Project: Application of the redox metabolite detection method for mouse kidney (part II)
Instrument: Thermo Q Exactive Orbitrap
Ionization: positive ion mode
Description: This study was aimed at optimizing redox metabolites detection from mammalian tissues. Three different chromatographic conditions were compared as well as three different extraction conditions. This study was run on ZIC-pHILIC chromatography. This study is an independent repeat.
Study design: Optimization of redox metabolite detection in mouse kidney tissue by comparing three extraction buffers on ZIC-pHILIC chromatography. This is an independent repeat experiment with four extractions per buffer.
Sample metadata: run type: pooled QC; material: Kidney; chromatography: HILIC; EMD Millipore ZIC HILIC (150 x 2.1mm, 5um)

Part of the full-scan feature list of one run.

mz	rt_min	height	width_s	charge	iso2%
168.123	4.10	4.3e4	37	-	-
758.221	4.10	4.0e4	19	-	-
215.102	4.10	3.6e4	35	-	-
88.021	4.12	1.3e5	24	-	-
256.175	4.12	4.4e4	21	-	-
159.157	4.12	4.3e4	26	-	-
347.102	4.12	3.7e4	6	-	-
269.100	4.14	2.4e5	21	-	-
276.180	4.14	1.7e5	24	-	-
172.060	4.14	6.3e4	22	-	-
290.207	4.14	4.2e4	13	-	-
480.234	4.17	6.0e4	57	-	-
218.121	4.17	4.6e4	13	-	-
166.144	4.17	3.3e4	9	-	-
262.175	4.19	1.3e5	18	-	-
372.078	4.19	1.1e5	16	-	-
251.077	4.19	6.5e4	13	-	-
186.076	4.19	6.4e4	25	-	-
286.212	4.19	5.6e4	120	-	-
442.938	4.19	5.5e4	22	-	-
369.351	4.19	3.4e4	30	-	-
98.984	4.19	3.3e4	24	-	-
906.844	4.22	8.2e4	62	-	-
157.133	4.22	6.3e4	113	-	-
306.300	4.22	6.0e4	121	-	-
318.202	4.22	5.9e4	19	-	-
273.144	4.22	5.3e4	29	-	-
257.153	4.22	3.9e4	15	-	-
115.112	4.22	3.5e4	13	-	-
171.076	4.24	2.2e5	28	-	-
202.107	4.24	1.4e5	22	-	-
852.799	4.24	6.6e4	64	-	-
820.738	4.24	5.1e4	39	-	-
398.977	4.24	4.4e4	19	-	-
187.144	4.24	3.1e4	15	-	-
456.917	4.27	1.1e5	46	-	-
371.315	4.27	9.6e4	206	-	-
364.136	4.27	8.1e4	125	-	-
240.071	4.27	4.9e4	13	-	-
293.206	4.27	4.4e4	12	-	-
794.722	4.27	4.2e4	34	-	-
240.170	4.27	4.0e4	19	-	-
287.221	4.27	4.0e4	15	-	-
720.590	4.27	3.5e4	7	-	-
242.099	4.29	1.7e5	21	-	-
285.200	4.29	1.5e5	67	-	-
265.175	4.29	8.8e4	18	-	-
858.896	4.29	5.8e4	25	-	-
864.800	4.29	4.8e4	13	-	-
294.206	4.29	3.4e4	18	-	-
369.149	4.32	8.4e4	19	-	-
358.233	4.32	6.5e4	79	-	-
836.769	4.32	5.7e4	64	-	-
181.090	4.32	5.5e4	24	-	-
184.097	4.32	5.2e4	13	-	-
157.097	4.32	5.1e4	21	-	-
929.834	4.32	4.8e4	46	-	-
933.864	4.32	4.2e4	13	-	-
258.108	4.32	4.1e4	12	-	-
462.925	4.34	9.3e4	45	-	-
403.305	4.34	5.4e4	108	-	-
203.052	4.34	4.7e4	9	-	-
684.613	4.34	4.1e4	68	-	-
250.188	4.34	3.9e4	13	-	-
808.737	4.34	3.3e4	9	-	-
168.138	4.34	3.2e4	12	-	-
177.105	4.37	8.5e4	30	-	-
168.011	4.37	4.7e4	39	-	-
211.169	4.39	4.9e4	104	-	-
359.196	4.39	4.3e4	25	-	-
758.221	4.39	4.2e4	28	-	-
262.143	4.42	4.7e4	19	-	-
183.138	4.42	4.2e4	41	-	-
810.754	4.42	3.8e4	9	-	-
183.101	4.42	3.5e4	13	-	-
140.082	4.44	1.1e5	7	-	-
335.116	4.44	8.4e4	18	-	-
271.092	4.44	7.7e4	19	-	-
101.071	4.44	5.9e4	30	-	-
471.105	4.44	4.6e4	37	-	-
344.316	4.44	4.5e4	45	-	-
300.201	4.44	4.5e4	45	-	-
220.198	4.44	4.4e4	15	-	-
823.757	4.44	4.0e4	19	-	-
253.179	4.44	4.0e4	30	-	-
239.128	4.44	3.8e4	16	-	-
156.102	4.44	3.7e4	13	-	-
129.091	4.44	3.7e4	18	-	-
478.389	4.44	3.3e4	18	-	-
143.081	4.46	1.3e5	24	-	-
928.832	4.49	6.6e4	65	-	-
346.222	4.49	5.9e4	46	-	-
492.454	4.49	5.8e4	107	-	-
335.015	4.49	5.1e4	15	-	-
127.112	4.49	4.4e4	22	-	-
189.148	4.49	4.0e4	10	-	-
812.609	4.49	3.7e4	15	-	-
930.847	4.51	1.6e5	62	1	-
203.102	4.51	1.0e5	25	-	-
119.035	4.51	5.2e4	6	-	-
664.462	4.51	5.1e4	77	-	-
880.827	4.51	4.6e4	22	-	-
446.121	4.51	3.9e4	22	-	-
138.091	4.51	3.4e4	21	-	-
260.149	4.54	1.6e5	24	-	-
259.201	4.54	4.7e4	22	-	-
424.945	4.54	4.2e4	13	-	-
907.849	4.54	4.1e4	34	-	-
101.060	4.54	4.1e4	49	-	-
137.059	4.56	1.3e5	19	-	-
206.048	4.56	7.6e4	22	-	-
297.180	4.56	6.3e4	25	-	-
250.038	4.56	5.3e4	12	-	-
185.153	4.56	4.3e4	18	-	-
173.153	4.56	4.3e4	16	-	-
138.055	4.56	4.2e4	18	-	-
422.338	4.56	3.6e4	24	-	-
229.086	4.56	3.5e4	30	-	-
408.971	4.59	1.8e5	21	-	-
217.082	4.59	1.6e5	19	-	-
382.033	4.59	1.0e5	21	-	-
182.030	4.59	7.0e4	19	-	-
250.188	4.59	5.5e4	42	-	-
628.551	4.59	5.2e4	74	-	-
160.120	4.59	4.2e4	30	-	-
808.738	4.59	3.8e4	15	-	-
702.562	4.59	2.8e4	7	-	-
457.221	4.61	4.9e4	18	-	-
430.953	4.61	4.8e4	15	-	-
796.737	4.61	4.5e4	16	-	-
838.783	4.61	4.4e4	12	-	-
188.129	4.61	4.0e4	65	-	-
194.154	4.61	3.4e4	13	-	-
245.149	4.64	5.4e4	30	-	-
186.160	4.64	4.1e4	31	-	-
169.170	4.66	4.2e4	76	-	-
130.966	4.66	3.5e4	16	-	-
99.055	4.66	2.9e4	13	-	-
932.859	4.69	7.1e4	55	-	-
173.092	4.69	5.7e4	18	-	-
362.208	4.69	5.4e4	62	-	-
358.201	4.69	5.3e4	100	-	-
170.117	4.69	4.7e4	71	-	-
444.332	4.71	6.1e4	196	-	-
155.154	4.71	5.9e4	84	-	-
218.134	4.71	5.1e4	12	-	-
256.175	4.71	4.1e4	16	-	-
417.377	4.71	3.7e4	7	-	-
166.072	4.74	2.5e5	22	-	-
227.125	4.74	7.2e4	12	-	-
146.081	4.74	5.4e4	21	-	-
224.185	4.74	5.1e4	104	-	-
312.362	4.74	5.1e4	57	-	-
277.179	4.74	4.2e4	25	-	-
360.311	4.74	3.4e4	12	-	-
359.196	4.74	3.1e4	13	-	-
337.031	4.76	2.3e5	73	1	-
148.025	4.76	6.2e4	110	-	-
159.157	4.76	4.7e4	87	-	-
239.128	4.76	4.5e4	10	-	-
428.275	4.76	4.4e4	30	-	-
115.063	4.76	4.3e4	13	-	-
400.305	4.76	4.2e4	34	-	-
259.237	4.76	4.1e4	21	-	-
173.136	4.76	3.7e4	7	-	-
156.065	4.76	3.6e4	12	-	-
257.152	4.76	3.5e4	28	-	-
415.098	4.79	1.5e5	24	-	-
448.290	4.79	1.3e5	115	-	-
146.117	4.79	1.1e5	24	-	-
308.117	4.79	8.4e4	36	-	-
438.093	4.79	8.4e4	27	-	-
136.048	4.79	5.2e4	13	-	-
232.169	4.79	5.0e4	125	-	-
546.463	4.79	5.0e4	71	-	-
154.086	4.79	4.6e4	9	-	-
354.124	4.79	4.1e4	37	-	-
280.104	4.79	3.9e4	33	-	-
75.093	4.79	3.6e4	13	-	-
226.082	4.81	2.2e5	19	-	-
301.048	4.81	1.8e5	39	-	-
414.141	4.81	1.2e5	22	-	-
285.155	4.81	7.8e4	28	-	-
255.145	4.81	7.6e4	31	-	-
431.384	4.81	6.3e4	101	-	-
199.123	4.81	4.8e4	79	-	-
437.080	4.84	4.9e4	9	-	-
168.123	4.84	3.9e4	39	-	-
332.185	4.84	3.6e4	21	-	-
250.051	4.86	6.6e4	28	-	-
371.032	4.86	5.9e4	18	-	-
158.081	4.86	4.1e4	12	-	-
241.154	4.89	2.2e5	43	-	-
129.104	4.89	1.9e5	13	-	-
242.222	4.89	1.8e5	67	-	-
298.114	4.89	1.5e5	22	-	-
685.013	4.89	7.7e4	22	-	-
175.110	4.89	6.7e4	18	-	-
181.053	4.89	4.9e4	21	-	-
173.153	4.89	4.6e4	13	-	-
